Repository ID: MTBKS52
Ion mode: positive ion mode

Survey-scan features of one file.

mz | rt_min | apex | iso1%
715.336 | 10.26 | 2.2e1 | -
360.313 | 10.27 | 5.7e1 | 27
1376.734 | 10.27 | 4.5e1 | 58
262.229 | 10.27 | 3.8e1 | -
1045.012 | 10.27 | 2.7e1 | -
1371.796 | 10.27 | 2.1e1 | -
572.246 | 10.27 | 1.8e1 | -
358.156 | 10.27 | 2.8e1 | -
1407.674 | 10.27 | 2.4e1 | -
336.268 | 10.28 | 4.1e1 | -
338.237 | 10.28 | 2.3e1 | -
733.301 | 10.29 | 4.9e1 | 46
365.649 | 10.29 | 1.7e1 | -
1375.724 | 10.30 | 6.8e1 | -
571.238 | 10.30 | 4.8e1 | -
1044.011 | 10.30 | 4.5e1 | -
186.961 | 10.30 | 3.4e1 | -
1042.510 | 10.30 | 2.8e1 | -
285.121 | 10.30 | 2.6e1 | -
154.994 | 10.30 | 1.6e1 | -
569.241 | 10.31 | 5.0e1 | -
678.372 | 10.31 | 4.2e1 | -
355.280 | 10.31 | 4.0e1 | -
516.319 | 10.31 | 3.7e1 | -
309.208 | 10.31 | 3.0e1 | -
575.258 | 10.31 | 2.7e1 | -
1406.646 | 10.31 | 2.6e1 | -
730.791 | 10.31 | 2.2e1 | -
406.178 | 10.31 | 2.2e1 | -
772.288 | 10.31 | 1.8e1 | -
1353.761 | 10.31 | 1.6e1 | -
568.228 | 10.32 | 3.3e1 | -
244.214 | 10.32 | 2.0e1 | -
730.781 | 10.32 | 1.8e1 | -
366.645 | 10.33 | 3.7e1 | -
279.238 | 10.33 | 1.7e1 | -
391.332 | 10.33 | 1.7e1 | -
139.990 | 10.33 | 2.9e1 | -
404.341 | 10.34 | 5.4e1 | -
130.967 | 10.34 | 3.5e1 | -
405.338 | 10.35 | 2.3e1 | -
111.983 | 10.35 | 2.1e1 | -
390.322 | 10.37 | 6.7e1 | -
186.960 | 10.37 | 3.0e1 | -
568.235 | 10.37 | 1.8e1 | -
111.522 | 10.37 | 1.8e1 | -
478.280 | 10.39 | 1.9e1 | -
540.308 | 10.41 | 3.4e1 | -
115.967 | 10.41 | 2.4e1 | -
733.292 | 10.42 | 3.0e1 | -
516.319 | 10.42 | 2.0e1 | -
184.987 | 10.42 | 1.9e1 | -
135.116 | 10.42 | 1.7e1 | -
111.519 | 10.43 | 1.9e1 | -
143.960 | 10.43 | 1.7e1 | -
735.282 | 10.43 | 1.5e1 | -
1152.649 | 10.43 | 1.4e1 | -
492.273 | 10.44 | 4.4e1 | 30
141.961 | 10.45 | 5.1e1 | -
678.382 | 10.46 | 2.1e1 | -
452.236 | 10.47 | 2.0e1 | -
480.307 | 10.47 | 1.8e1 | -
368.145 | 10.50 | 5.9e1 | 50
568.249 | 10.50 | 2.8e1 | -
365.645 | 10.50 | 1.7e1 | -
243.212 | 10.51 | 6.0e1 | -
571.240 | 10.51 | 4.3e1 | -
358.157 | 10.51 | 3.1e1 | 42
279.233 | 10.51 | 2.7e1 | -
263.235 | 10.51 | 2.1e1 | -
673.307 | 10.52 | 6.9e1 | 35
733.296 | 10.52 | 6.3e1 | -
707.323 | 10.52 | 6.1e1 | -
1042.514 | 10.52 | 5.1e1 | 104
1406.643 | 10.52 | 4.6e1 | 83
1370.771 | 10.52 | 4.5e1 | 75
715.326 | 10.52 | 3.9e1 | -
309.210 | 10.52 | 3.0e1 | 27
731.778 | 10.52 | 2.4e1 | -
729.281 | 10.52 | 2.1e1 | -
154.989 | 10.52 | 1.9e1 | -
479.313 | 10.52 | 1.7e1 | -
1353.743 | 10.53 | 5.7e1 | 65
1406.667 | 10.53 | 3.9e1 | 96
667.273 | 10.53 | 2.1e1 | -
1381.708 | 10.54 | 1.8e1 | -
813.218 | 10.54 | 1.8e1 | -
741.280 | 10.54 | 1.8e1 | -
367.650 | 10.55 | 5.8e1 | -
1045.016 | 10.55 | 4.1e1 | 68
772.295 | 10.55 | 2.1e1 | -
779.303 | 10.55 | 2.1e1 | -
229.144 | 10.55 | 1.9e1 | -
293.212 | 10.55 | 1.8e1 | -
287.121 | 10.55 | 1.5e1 | -
367.646 | 10.56 | 5.7e1 | -
262.226 | 10.56 | 5.1e1 | -
516.325 | 10.56 | 3.9e1 | -
568.237 | 10.56 | 2.5e1 | -
369.141 | 10.56 | 1.9e1 | -
633.273 | 10.57 | 6.2e1 | -
498.306 | 10.57 | 5.3e1 | -
1042.526 | 10.57 | 4.3e1 | -
716.337 | 10.57 | 1.8e1 | -
726.282 | 10.57 | 1.7e1 | -
336.265 | 10.58 | 5.5e1 | -
593.250 | 10.58 | 4.3e1 | -
722.431 | 10.58 | 4.3e1 | -
1370.787 | 10.58 | 3.2e1 | -
577.271 | 10.58 | 2.9e1 | -
1408.661 | 10.58 | 2.2e1 | -
1382.213 | 10.58 | 2.1e1 | -
115.964 | 10.58 | 2.0e1 | -
1355.764 | 10.58 | 1.8e1 | -
569.241 | 10.59 | 4.3e1 | 45
285.118 | 10.59 | 2.7e1 | -
1046.020 | 10.59 | 1.8e1 | -
723.449 | 10.59 | 1.6e1 | -
1152.645 | 10.60 | 6.4e1 | 70
595.287 | 10.60 | 4.6e1 | -
703.340 | 10.60 | 2.8e1 | -
833.227 | 10.60 | 1.5e1 | -
366.650 | 10.60 | 2.0e1 | -
732.780 | 10.60 | 1.5e1 | -
722.440 | 10.61 | 2.7e1 | -
139.988 | 10.61 | 2.2e1 | -
143.967 | 10.61 | 1.5e1 | -
1045.506 | 10.61 | 1.4e1 | -
1407.671 | 10.63 | 1.6e1 | -
1216.671 | 10.64 | 2.0e1 | -
143.962 | 10.64 | 1.6e1 | -
1354.744 | 10.64 | 1.6e1 | -
540.309 | 10.65 | 5.2e1 | 35
452.236 | 10.65 | 2.6e1 | -
412.202 | 10.65 | 2.6e1 | -
269.173 | 10.65 | 2.1e1 | -
626.301 | 10.65 | 2.0e1 | -
1216.697 | 10.66 | 2.6e1 | -
286.624 | 10.66 | 2.4e1 | -
521.333 | 10.66 | 2.4e1 | -
708.414 | 10.66 | 3.7e1 | -
702.345 | 10.66 | 3.4e1 | -
674.318 | 10.66 | 1.7e1 | -
1042.504 | 10.66 | 1.7e1 | -
156.982 | 10.66 | 1.5e1 | -
593.243 | 10.67 | 2.6e1 | -
706.829 | 10.69 | 3.6e1 | -
286.123 | 10.69 | 2.5e1 | -
478.279 | 10.69 | 2.1e1 | -
573.240 | 10.69 | 2.1e1 | -
625.810 | 10.69 | 1.8e1 | -
633.284 | 10.70 | 3.6e1 | 25
577.279 | 10.70 | 2.6e1 | -
735.277 | 10.70 | 2.1e1 | -
366.642 | 10.70 | 1.6e1 | -
452.244 | 10.71 | 2.7e1 | -
1044.541 | 10.71 | 2.3e1 | -
1042.520 | 10.71 | 1.4e1 | -
184.986 | 10.71 | 1.7e1 | -
1154.636 | 10.71 | 1.5e1 | -
516.323 | 10.72 | 2.2e1 | -
182.973 | 10.72 | 2.1e1 | -
722.421 | 10.72 | 1.9e1 | -
1152.643 | 10.72 | 1.7e1 | -
569.248 | 10.73 | 2.4e1 | -
287.120 | 10.73 | 1.8e1 | 50
368.641 | 10.73 | 1.5e1 | -
186.957 | 10.74 | 3.3e1 | -
154.992 | 10.76 | 2.0e1 | -
540.301 | 10.77 | 1.8e1 | -
275.199 | 10.78 | 3.0e1 | -
143.963 | 10.78 | 2.0e1 | -
139.989 | 10.79 | 3.7e1 | -
141.965 | 10.80 | 5.1e1 | -
130.968 | 10.80 | 3.0e1 | -
521.270 | 10.80 | 2.9e1 | -
128.956 | 10.80 | 2.6e1 | -
241.891 | 10.80 | 1.8e1 | -
115.965 | 10.82 | 2.4e1 | -
186.960 | 10.82 | 4.7e1 | -
100.508 | 10.84 | 2.5e1 | -
112.959 | 10.86 | 1.5e1 | -
111.520 | 10.87 | 2.4e1 | -
520.271 | 10.91 | 6.5e1 | -
279.219 | 10.91 | 3.2e1 | -
112.016 | 10.92 | 7.0e1 | -
595.294 | 10.92 | 2.9e1 | -
577.277 | 10.93 | 6.6e1 | 32
348.136 | 10.93 | 3.0e1 | -
259.208 | 10.94 | 2.7e1 | -
553.428 | 10.96 | 3.0e1 | -
595.288 | 10.96 | 2.8e1 | -
130.970 | 10.97 | 2.5e1 | -
1016.522 | 10.97 | 1.9e1 | -
351.148 | 10.98 | 4.4e1 | -
606.328 | 10.98 | 1.6e1 | -
331.135 | 10.99 | 3.9e1 | -
113.963 | 11.00 | 4.2e1 | -
317.210 | 11.00 | 2.7e1 | -
233.154 | 11.00 | 1.9e1 | -
617.265 | 11.00 | 1.7e1 | -
335.257 | 11.01 | 2.0e1 | -
1016.534 | 11.01 | 1.8e1 | -
111.518 | 11.01 | 1.6e1 | -
701.375 | 11.02 | 6.0e1 | -
139.991 | 11.02 | 3.6e1 | -
154.985 | 11.04 | 1.8e1 | -
563.175 | 11.04 | 1.5e1 | -
186.957 | 11.05 | 2.3e1 | -
335.251 | 11.07 | 3.8e1 | -
355.291 | 11.07 | 2.1e1 | -
469.120 | 11.07 | 1.9e1 | -
559.171 | 11.08 | 4.6e1 | -
139.989 | 11.08 | 3.7e1 | -
111.520 | 11.08 | 2.4e1 | -
470.233 | 11.08 | 1.7e1 | -
140.994 | 11.08 | 1.7e1 | -
110.018 | 11.09 | 2.9e1 | -
1031.479 | 11.09 | 1.8e1 | -
141.962 | 11.09 | 4.6e1 | -
130.967 | 11.09 | 1.7e1 | -
348.132 | 11.09 | 1.7e1 | -
562.174 | 11.09 | 1.6e1 | -
259.206 | 11.10 | 3.5e1 | -
835.392 | 11.10 | 2.2e1 | -
1009.499 | 11.11 | 5.2e1 | 48
469.236 | 11.14 | 5.4e1 | -
982.551 | 11.15 | 4.4e1 | 49
300.977 | 11.16 | 2.0e1 | -
186.960 | 11.19 | 2.9e1 | -
467.131 | 11.19 | 1.7e1 | -
619.247 | 11.20 | 2.4e1 | -
452.248 | 11.20 | 6.2e1 | -
291.202 | 11.20 | 3.1e1 | -
1024.585 | 11.20 | 2.6e1 | -
130.970 | 11.20 | 2.3e1 | -
480.296 | 11.21 | 5.1e1 | -
637.202 | 11.21 | 3.5e1 | -
453.243 | 11.21 | 1.7e1 | -
1140.443 | 11.23 | 1.5e1 | -
412.207 | 11.25 | 4.0e1 | -
528.248 | 11.25 | 3.7e1 | -
982.541 | 11.25 | 2.4e1 | -
337.163 | 11.25 | 1.5e1 | -
602.257 | 11.26 | 3.1e1 | -
240.101 | 11.26 | 2.6e1 | -
143.958 | 11.26 | 1.9e1 | -
548.306 | 11.26 | 1.6e1 | -
562.279 | 11.27 | 2.8e1 | -
115.965 | 11.27 | 2.3e1 | -
623.248 | 11.27 | 2.0e1 | -
619.258 | 11.28 | 3.1e1 | -
130.966 | 11.28 | 2.0e1 | -
141.958 | 11.29 | 3.1e1 | -
543.306 | 11.30 | 3.4e1 | -
532.347 | 11.31 | 5.8e1 | -
632.202 | 11.31 | 4.5e1 | -
636.219 | 11.31 | 3.7e1 | -
535.224 | 11.31 | 2.0e1 | -
596.313 | 11.31 | 3.2e1 | -
287.123 | 11.31 | 1.6e1 | -
186.967 | 11.32 | 3.0e1 | -
551.276 | 11.32 | 2.1e1 | -
545.276 | 11.32 | 1.9e1 | -
139.990 | 11.33 | 3.1e1 | -
111.519 | 11.33 | 2.2e1 | -
696.426 | 11.33 | 1.9e1 | -
571.239 | 11.34 | 2.9e1 | -
533.346 | 11.34 | 2.2e1 | -
499.327 | 11.34 | 1.6e1 | -
569.236 | 11.35 | 2.6e1 | -
243.216 | 11.36 | 2.0e1 | -
546.781 | 11.36 | 1.5e1 | -
568.231 | 11.37 | 3.3e1 | -
547.360 | 11.37 | 2.4e1 | -
482.323 | 11.37 | 4.6e1 | -
701.373 | 11.38 | 6.9e1 | 50
619.259 | 11.38 | 2.5e1 | -
732.299 | 11.38 | 1.6e1 | -
601.269 | 11.39 | 4.7e1 | -
470.241 | 11.40 | 6.6e1 | -
558.172 | 11.40 | 4.7e1 | -
511.267 | 11.40 | 3.4e1 | -
637.199 | 11.40 | 2.8e1 | -
483.331 | 11.40 | 1.7e1 | -
352.147 | 11.40 | 1.5e1 | -
546.363 | 11.41 | 5.4e1 | -
259.207 | 11.41 | 5.1e1 | -
528.239 | 11.41 | 3.7e1 | -
143.963 | 11.41 | 2.2e1 | -
620.263 | 11.41 | 1.8e1 | -
1141.432 | 11.41 | 1.4e1 | -
460.284 | 11.42 | 6.8e1 | -
559.173 | 11.42 | 4.5e1 | -
241.195 | 11.42 | 2.8e1 | -
155.004 | 11.42 | 2.2e1 | -
636.205 | 11.42 | 1.8e1 | -
1033.510 | 11.42 | 1.6e1 | -
1028.560 | 11.42 | 1.4e1 | -
141.963 | 11.42 | 3.8e1 | -
596.301 | 11.42 | 2.4e1 | -
562.183 | 11.42 | 2.1e1 | -
130.968 | 11.42 | 2.0e1 | -
1139.463 | 11.42 | 1.5e1 | -
560.380 | 11.43 | 6.2e1 | -
992.600 | 11.43 | 2.8e1 | -
1013.523 | 11.43 | 2.7e1 | -
1053.620 | 11.43 | 1.9e1 | -
532.210 | 11.43 | 1.5e1 | -
259.210 | 11.44 | 5.5e1 | -
528.247 | 11.44 | 4.3e1 | -
563.189 | 11.44 | 3.4e1 | -
275.206 | 11.44 | 2.5e1 | -
500.279 | 11.45 | 4.4e1 | -
100.509 | 11.45 | 2.7e1 | -
413.214 | 11.45 | 2.6e1 | -
1013.544 | 11.45 | 2.5e1 | -
490.249 | 11.45 | 2.1e1 | -
577.211 | 11.45 | 1.5e1 | -
1009.511 | 11.46 | 4.5e1 | 55
128.955 | 11.46 | 2.3e1 | -
315.217 | 11.46 | 2.2e1 | -
1075.505 | 11.46 | 1.9e1 | -
955.593 | 11.46 | 1.8e1 | -
539.755 | 11.46 | 1.7e1 | -
243.210 | 11.46 | 1.6e1 | -
560.181 | 11.47 | 3.3e1 | -
1079.511 | 11.47 | 2.2e1 | -
263.238 | 11.47 | 2.1e1 | -
1067.445 | 11.47 | 1.5e1 | -
521.631 | 11.47 | 1.5e1 | -
984.559 | 11.48 | 5.2e1 | -
997.621 | 11.48 | 3.2e1 | 56
186.959 | 11.48 | 2.1e1 | -
481.298 | 11.48 | 1.8e1 | -
482.328 | 11.48 | 4.1e1 | -
471.252 | 11.48 | 3.6e1 | 44
275.202 | 11.48 | 2.7e1 | -
467.127 | 11.48 | 2.3e1 | -
355.285 | 11.48 | 2.3e1 | -
1039.680 | 11.48 | 2.2e1 | -
338.280 | 11.48 | 2.1e1 | -
1048.576 | 11.48 | 1.8e1 | -
541.752 | 11.48 | 1.6e1 | -
543.327 | 11.49 | 5.2e1 | -
1024.587 | 11.49 | 3.9e1 | 67
300.979 | 11.49 | 1.8e1 | -
288.630 | 11.50 | 2.4e1 | -
501.280 | 11.50 | 2.1e1 | -
473.144 | 11.50 | 1.5e1 | -
489.258 | 11.51 | 6.5e1 | -
412.211 | 11.51 | 4.2e1 | -
576.247 | 11.51 | 1.9e1 | -
471.159 | 11.52 | 3.8e1 | -
561.173 | 11.52 | 3.2e1 | -
229.050 | 11.52 | 2.7e1 | -
155.010 | 11.52 | 1.7e1 | -
561.282 | 11.53 | 2.4e1 | -
596.301 | 11.53 | 2.3e1 | -
259.204 | 11.54 | 4.0e1 | -
559.174 | 11.54 | 3.4e1 | -
601.259 | 11.54 | 3.3e1 | -
984.550 | 11.54 | 3.2e1 | -
287.628 | 11.54 | 3.0e1 | -
469.126 | 11.54 | 2.5e1 | -
1043.560 | 11.54 | 2.4e1 | -
524.755 | 11.54 | 2.0e1 | -
511.256 | 11.55 | 4.7e1 | -
610.249 | 11.55 | 2.1e1 | -
544.284 | 11.56 | 3.5e1 | -
423.277 | 11.56 | 3.4e1 | -
243.211 | 11.56 | 3.2e1 | -
993.605 | 11.56 | 3.2e1 | -
431.186 | 11.56 | 3.1e1 | -
1041.560 | 11.56 | 2.7e1 | -
508.284 | 11.56 | 2.0e1 | -
540.746 | 11.56 | 1.8e1 | -
182.979 | 11.56 | 1.6e1 | -
541.761 | 11.56 | 1.6e1 | -
523.349 | 11.57 | 4.8e1 | -
1075.491 | 11.57 | 3.1e1 | -
515.321 | 11.57 | 3.0e1 | -
1046.595 | 11.57 | 2.0e1 | -
543.298 | 11.58 | 5.6e1 | -
406.186 | 11.58 | 2.5e1 | -
637.203 | 11.58 | 2.4e1 | -
501.285 | 11.58 | 1.9e1 | -
155.004 | 11.58 | 1.6e1 | -
467.128 | 11.58 | 1.5e1 | -
1049.573 | 11.58 | 1.5e1 | -
600.180 | 11.58 | 1.4e1 | -
571.240 | 11.59 | 3.2e1 | 50
528.237 | 11.59 | 2.6e1 | -
545.796 | 11.59 | 2.3e1 | -
544.782 | 11.59 | 1.9e1 | -
507.278 | 11.59 | 6.6e1 | -
569.239 | 11.59 | 4.5e1 | -
561.382 | 11.59 | 3.5e1 | -
553.277 | 11.59 | 3.1e1 | -
243.217 | 11.59 | 3.0e1 | -
